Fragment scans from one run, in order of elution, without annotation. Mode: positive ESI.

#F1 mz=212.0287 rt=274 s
strong (>30%): 189.051 149.053 147.046 107.059
medium (5-30%): 192.068 191.079 191.061 163.085 161.056 150.077 138.160 134.069 133.064 125.014 119.084 115.055 109.077 108.061 105.069 105.038 103.049 95.044

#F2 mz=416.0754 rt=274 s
strong (>30%): 330.177
medium (5-30%): 377.953 356.161 356.141 342.896 332.170 330.245 329.124 324.207 314.060 308.072 283.142 281.019 274.126 268.070 262.029 259.142 259.059 254.136 251.135 224.244 147.060

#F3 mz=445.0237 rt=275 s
strong (>30%): 439.063 410.303 401.167 389.105 368.128 337.101 333.152 314.191 312.764 292.083 218.959 207.111 203.083 197.012 182.993 173.969 173.067 171.060 129.043
medium (5-30%): 249.173

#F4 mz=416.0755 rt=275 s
strong (>30%): 331.178 330.177
medium (5-30%): 401.219 372.112 356.171 355.158 332.188 329.695 318.911 316.169 300.093 290.093 285.047 284.063 281.083 273.059 272.014 269.045 252.124 237.127 234.946 149.068

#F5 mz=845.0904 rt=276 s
strong (>30%): 423.189 149.071
medium (5-30%): 425.201 424.193 405.178 367.126 349.117 259.060 109.076
weak (<5%): 350.118 315.123 287.125 275.125 260.066

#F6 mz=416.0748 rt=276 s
strong (>30%): 330.178
medium (5-30%): 388.139 374.174 370.132 331.179 316.080 313.142 312.166 309.208 303.079 301.325 284.060 266.055 263.082 262.034 259.055 233.235 231.067 214.080
weak (<5%): 330.119 308.089 219.203

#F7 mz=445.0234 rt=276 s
strong (>30%): 378.112 376.029 347.225 346.219 303.066 285.017 277.050 260.034 250.164 249.159 216.062 204.049 200.951 162.996 122.070 121.067 112.073
medium (5-30%): 346.306 342.229 139.095 103.059

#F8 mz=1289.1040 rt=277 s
strong (>30%): 445.173
medium (5-30%): 447.176 446.177 416.206 354.167
weak (<5%): 1001.625 964.207 701.326 594.081 540.552 494.176 478.081 445.244 390.822 355.178 354.054 339.382 337.193 330.180 326.911 291.230 162.167

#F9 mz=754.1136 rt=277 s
strong (>30%): 423.195 332.184 314.174 188.071
medium (5-30%): 424.195 354.171 349.120 333.191 315.178 296.168 259.060 244.131 242.114 216.101 189.075 174.055 162.052 150.077 149.070 109.078
weak (<5%): 425.200 214.089

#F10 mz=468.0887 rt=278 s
strong (>30%): 369.200 368.193
medium (5-30%): 370.196 370.113 354.164 352.183 351.188 348.172 343.099 328.284 323.770 299.132 292.771 289.077 272.143 271.147 271.123 258.195 240.158 215.270 213.786 96.076

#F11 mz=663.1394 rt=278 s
strong (>30%): 332.186 314.174 188.071
medium (5-30%): 333.188 332.139 315.179 296.164 244.134 242.114 216.102 189.075 174.055 162.055
weak (<5%): 354.169 254.124 240.104 228.102 221.251 215.077 214.079 202.091 126.962

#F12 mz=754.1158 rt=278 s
strong (>30%): 423.193 332.184 314.174 188.069
medium (5-30%): 651.061 543.054 402.164 316.177 315.181 297.160 296.162 259.072 240.097 238.142 229.106 228.103 200.863 174.056 162.054 149.063 124.079 123.119

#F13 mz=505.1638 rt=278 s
strong (>30%): 503.310 445.152 418.124 362.177 354.165 354.083 341.225 336.101 331.215 328.075 308.044 300.128 267.156 253.224 173.073
medium (5-30%): 446.160 310.835

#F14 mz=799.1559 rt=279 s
strong (>30%): 468.245 368.193
medium (5-30%): 470.246 469.243 369.193 354.167
weak (<5%): 355.171 315.233 157.919 132.129

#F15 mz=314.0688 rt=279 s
strong (>30%): 266.106 242.112 241.106 228.109 216.106 214.087 212.067 211.265 202.092 198.089 189.027 188.096 188.071 187.062 174.054 170.057 162.057 162.050 161.167 146.058 105.071
medium (5-30%): 284.054

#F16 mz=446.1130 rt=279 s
strong (>30%): 346.208 250.166 249.158 121.063 112.077
medium (5-30%): 348.231 347.222 337.054 332.876 314.036 304.113 266.041 263.066 249.206 228.966 225.131 165.891 139.096 138.091 138.008 112.103 108.079

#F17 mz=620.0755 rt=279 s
strong (>30%): 198.103
medium (5-30%): 602.296 533.115 516.293 472.251 419.257 364.210 354.177 301.018 286.057 238.098 237.109 198.033 181.078 173.909 171.093 171.029 169.077 157.942 135.064 119.061 107.045

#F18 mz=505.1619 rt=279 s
strong (>30%): 503.322 481.652 410.271 384.334 377.142 346.210 335.850 309.195 299.931 295.204 281.821 242.152 240.171 199.970 192.101 189.095 181.094 169.095 162.088 145.921 139.013 95.070

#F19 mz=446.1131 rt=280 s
strong (>30%): 346.211 249.161 121.067
medium (5-30%): 402.032 384.162 348.227 347.223 346.006 345.200 289.172 271.119 256.120 250.163 249.887 233.789 195.161 189.071 179.968 138.092 137.068 113.078 112.077

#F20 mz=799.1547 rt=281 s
strong (>30%): 468.246 368.195
medium (5-30%): 471.334 471.200 469.443 469.253 454.204 370.209 369.195 355.170 354.167 351.194 350.195 349.279 313.754 281.086 271.172 257.249 256.898 224.743 141.093 129.899

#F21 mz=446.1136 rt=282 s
strong (>30%): 346.210 249.160 121.065 112.077
medium (5-30%): 362.897 347.207 346.243 306.338 251.157 250.183 250.166 232.124 231.064 203.135 190.126 173.065 169.097 139.103 138.088 122.065 122.041 113.074

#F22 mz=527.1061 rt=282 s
strong (>30%): 427.230
medium (5-30%): 430.258 429.255 426.814 390.842 384.150 357.943 349.942 330.171 298.912 288.928 271.054 262.153 250.177 243.867 239.028 217.096 211.045 195.053 173.080 156.950 134.974

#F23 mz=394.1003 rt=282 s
strong (>30%): 279.873 209.012 159.997 138.091 121.067 116.053 116.033
medium (5-30%): 356.841 346.866 339.994 330.082 301.073 222.962 221.079 211.989 207.994 188.103 157.018 149.025 123.059 99.024 98.021

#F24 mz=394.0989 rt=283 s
strong (>30%): 343.169 313.207 257.144 249.048 237.157 229.153 217.073 203.081 169.095 169.043 158.066 149.017 134.060 122.069 121.065
medium (5-30%): 361.219 337.087 225.044 203.921 123.141 118.937 105.071

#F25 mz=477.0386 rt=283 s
strong (>30%): 475.243 445.173 422.141 421.131 408.262 392.914 385.091 328.122 325.151 314.089 313.116 313.067 297.905 293.906 263.024 257.064 250.175 231.103 202.050 175.988 171.054 149.073

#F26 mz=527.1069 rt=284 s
strong (>30%): 427.232
medium (5-30%): 525.313 429.233 428.231 427.011 410.247 359.711 355.038 342.130 330.192 330.172 329.815 313.142 310.873 299.187 297.091 288.959 275.915 262.151 250.177 248.916 243.296

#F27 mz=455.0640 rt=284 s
strong (>30%): 149.071
medium (5-30%): 349.118 271.093 260.061 259.059 232.072 231.064 203.063 150.077 132.067 131.060 121.074 119.034 109.078 107.060
weak (<5%): 423.188 354.178 315.104 258.076 183.022 148.978 107.113

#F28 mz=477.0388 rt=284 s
strong (>30%): 250.177
medium (5-30%): 446.172 422.172 422.127 421.125 411.118 378.193 374.726 371.105 367.118 331.157 328.124 316.853 315.066 314.057 289.020 286.727 286.003 252.183 251.185 172.066 171.054

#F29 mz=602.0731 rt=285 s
strong (>30%): 252.135 251.129 238.111 237.116 198.102
medium (5-30%): 522.747 412.143 381.028 330.183 328.168 315.133 311.178 301.083 271.106 270.102 250.117 222.113 200.122 194.080 182.068 137.936 125.848

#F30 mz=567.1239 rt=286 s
strong (>30%): 468.265 467.261
medium (5-30%): 469.266 370.209 302.184
weak (<5%): 449.252 447.240 230.127

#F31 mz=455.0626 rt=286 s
strong (>30%): 231.062 149.071
medium (5-30%): 423.196 349.118 322.186 273.115 260.062 259.277 223.917 203.069 189.060 150.076 149.007 148.049 146.831 132.064 131.060 121.074 119.063 119.040 109.074 107.060

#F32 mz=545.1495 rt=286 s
strong (>30%): 446.279 445.278 348.229 308.197 237.159 211.143 121.065 112.076
medium (5-30%): 445.042 378.453 349.233 281.200 280.202 239.163 238.168 212.143 184.146 183.151 167.098 138.089 122.068 113.083

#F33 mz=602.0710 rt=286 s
strong (>30%): 329.153 251.127 237.109 222.113 207.091 198.099 171.092 145.081 142.917
medium (5-30%): 534.756 413.154 363.120 252.140 239.117 230.109 227.817 223.116 199.103 196.085 182.874 146.077 133.078

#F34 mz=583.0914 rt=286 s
strong (>30%): 567.126 509.082 508.005 485.224 484.240 483.236 482.220 481.243 469.853 466.283 427.998 411.186 347.044 342.141 297.036 269.186 250.180 171.130 128.959
medium (5-30%): 484.162 354.173 302.148

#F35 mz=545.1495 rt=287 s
strong (>30%): 445.282 348.227 237.159 211.144 183.148 121.065 112.076
medium (5-30%): 447.283 446.284 349.231 309.202 308.195 281.204 280.201 238.161 212.144 138.091 122.067 113.079
weak (<5%): 208.143 190.122 184.151

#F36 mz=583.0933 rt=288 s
strong (>30%): 485.228 483.233 311.073
medium (5-30%): 496.209 484.289 484.239 481.244 471.947 423.231 422.736 409.449 392.456 386.752 362.874 348.208 336.159 269.104 262.188 257.121 250.186 232.118 169.009

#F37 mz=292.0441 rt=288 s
strong (>30%): 284.124 282.111 267.071 266.112 264.106 255.104 237.098 235.075 195.042 170.048 121.066
medium (5-30%): 284.335 265.088 253.087 251.033 213.057 211.036 205.042 191.051 188.056 174.056 123.035

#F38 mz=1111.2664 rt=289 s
strong (>30%): 567.314 467.262
medium (5-30%): 569.318 568.316 469.267 468.263

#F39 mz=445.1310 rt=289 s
strong (>30%): 280.202 237.161 211.143 183.147 121.064 112.076
medium (5-30%): 348.224 308.209 280.126 261.110 250.186 239.163 227.177 209.138 185.150 184.155 181.135 176.839 170.815 159.876 138.092 122.069

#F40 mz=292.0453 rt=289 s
strong (>30%): 266.111 264.101 239.108 237.092 221.096 195.041 154.016 121.065
medium (5-30%): 285.120 282.110 263.033 262.079 251.128 241.047 233.831 231.062 201.094 201.051 196.110 173.070 170.051 152.040

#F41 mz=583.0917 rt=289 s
strong (>30%): 483.238 258.127 257.125
medium (5-30%): 550.845 516.260 499.245 497.206 484.237 482.240 481.227 428.298 410.113 348.193 330.194 329.182 294.127 291.128 250.168 250.120 249.120 211.131 121.064

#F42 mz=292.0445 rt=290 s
strong (>30%): 264.102 170.047 152.037 121.065
medium (5-30%): 284.129 266.118 242.118 237.089 233.114 225.086 219.078 213.053 192.051 190.057 185.058 183.044 169.030 167.046 167.018 157.067 133.096 122.070

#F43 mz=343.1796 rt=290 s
strong (>30%): 240.231
medium (5-30%): 326.210 323.838 241.235 206.868 198.038 184.174 183.176 177.075 176.070 157.027 138.926 136.045 135.041 113.030 102.883

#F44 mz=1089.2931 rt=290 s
strong (>30%): 446.282 445.278
medium (5-30%): 690.160 647.880 642.189 592.326 585.324 568.313 567.304 483.247 467.266 447.281 413.413 364.396 349.227 348.222 309.198 282.971 280.206 151.871 146.024 111.067

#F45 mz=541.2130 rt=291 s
strong (>30%): 445.281 348.229 280.202 237.159 211.144 121.065 112.076
medium (5-30%): 308.199 183.149 138.093
weak (<5%): 440.774 396.703 383.406 353.128 286.858 272.028 245.034 208.143 176.149 159.052 122.980 120.833

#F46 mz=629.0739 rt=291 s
strong (>30%): 530.278 529.225 502.225 484.225 483.225 483.146 483.024 467.269 438.221 414.162 399.197 386.176 357.683 282.119 280.083 264.107 112.065
medium (5-30%): 485.241 474.779 386.076 349.179 259.136

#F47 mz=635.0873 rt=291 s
strong (>30%): 467.264
medium (5-30%): 567.310 557.955 546.808 532.857 532.687 489.256 485.231 468.275 446.316 425.195 406.173 405.096 398.203 296.152 242.939 239.265 237.160 196.088 169.095 135.039 121.065

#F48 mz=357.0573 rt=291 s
strong (>30%): 342.178 300.317 270.782 257.127 162.831
medium (5-30%): 295.193 268.168 258.944 258.129

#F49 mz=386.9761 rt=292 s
strong (>30%): 372.089 356.089 355.078 342.066 342.042 339.051 328.090 326.067 323.055 313.068 311.057 295.061 285.066 283.059 270.074 265.052 242.050 221.041 195.026 188.822 151.829 119.048

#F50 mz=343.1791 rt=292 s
strong (>30%): 247.089 240.234 165.166 136.044 135.046
medium (5-30%): 313.070 282.747 256.882 225.026 197.051 189.002 183.172 178.091 158.062 108.998
weak (<5%): 277.750

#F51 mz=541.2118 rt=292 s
strong (>30%): 445.280 348.226 308.197 237.159 211.143 121.066 112.077
medium (5-30%): 520.952 433.492 404.498 386.471 385.931 311.927 306.931 280.202 227.145 207.171 190.115 183.146 138.092 120.053 95.968

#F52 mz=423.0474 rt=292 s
strong (>30%): 331.217 308.841 308.173 287.131 259.047 249.067 231.061 217.046 214.098 213.065 205.062 203.072 150.080 149.072 147.082 143.074 141.091 122.074 119.061 119.032 112.080 108.071

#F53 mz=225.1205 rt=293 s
strong (>30%): 210.103 210.054 181.057 167.077 165.023 155.069 145.124 144.121 143.119 143.097 138.107 136.088 128.968 122.971 121.947 121.063 109.104 101.949 100.114 97.101

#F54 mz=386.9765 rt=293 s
strong (>30%): 370.052 357.066 354.066 341.067 325.076 324.045 314.032 311.066 297.033 283.056 281.053 268.027 252.040 240.075 238.031 225.053 194.020 177.059 165.056 163.040 160.068 125.892

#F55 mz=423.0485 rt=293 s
strong (>30%): 259.061 231.097 231.062 223.093 203.069 174.103 149.071 135.057 107.060
medium (5-30%): 380.120 349.120 339.184 331.186 315.105 281.985 258.995 233.941 159.064 150.068 146.082 123.075 121.075

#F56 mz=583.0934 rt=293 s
strong (>30%): 257.129
medium (5-30%): 581.267 550.342 499.233 484.251 483.225 417.104 393.344 375.227 374.930 357.179 349.026 348.989 329.190 326.897 297.015 268.188 257.083 222.101 205.913 188.986 175.042

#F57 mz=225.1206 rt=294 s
strong (>30%): 143.118
medium (5-30%): 213.045 196.002 184.966 180.081 175.002 174.976 167.067 158.092 154.074 143.143 134.097 121.065 117.934 116.970 113.963 108.046 103.057 101.949 101.115 100.935 100.111

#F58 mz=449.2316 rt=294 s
strong (>30%): 225.194
medium (5-30%): 447.284 430.060 421.093 373.845 284.141 280.193 269.176 262.982 253.113 227.211 226.198 207.816 170.212 169.092 163.068 158.964 158.159 150.017 143.117 109.073 100.113

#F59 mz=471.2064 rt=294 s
strong (>30%): 299.876 266.194 251.190 248.174 247.177 246.254 244.219 162.913
medium (5-30%): 371.221 370.221 359.123 354.188 328.180 265.185 264.968 250.186 207.960 200.055 185.015 123.844 121.067 102.056

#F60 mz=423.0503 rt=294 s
strong (>30%): 320.217 295.827 247.130 231.058 186.097 159.069 159.002 149.069 147.056 137.059 132.070 119.061 109.077 107.059
medium (5-30%): 278.859 259.059 191.082 175.089 174.093 130.062 119.036 107.027

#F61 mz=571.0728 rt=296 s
strong (>30%): 473.212 472.214 471.211
medium (5-30%): 474.403 474.201 470.980 469.274 468.257 467.279 453.214 450.256 378.918 376.659 374.163 341.119 319.936 302.180 301.160 263.128 189.060 162.893 128.052

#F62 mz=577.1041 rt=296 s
strong (>30%): 554.534 505.338 481.238 474.226 473.215 414.231 413.230 412.226 406.704 392.844 341.137 340.165 336.956 299.136 293.044 285.156 271.110 259.072 249.171 240.267 175.082 169.105

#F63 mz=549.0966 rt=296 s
strong (>30%): 449.236 354.179 352.177 183.147 143.084 112.073
medium (5-30%): 451.237 450.223 377.003 355.185 353.174 308.199 281.204 241.108 211.143 193.112 190.120 184.153 154.982 142.934 124.996 107.959

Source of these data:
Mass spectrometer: maXis
This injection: method: Bruker maXis qTOF, positive ESI, C18 reversed phase LC-MS/MS; run type: standard
Project: NIH Natural Products Library
Repository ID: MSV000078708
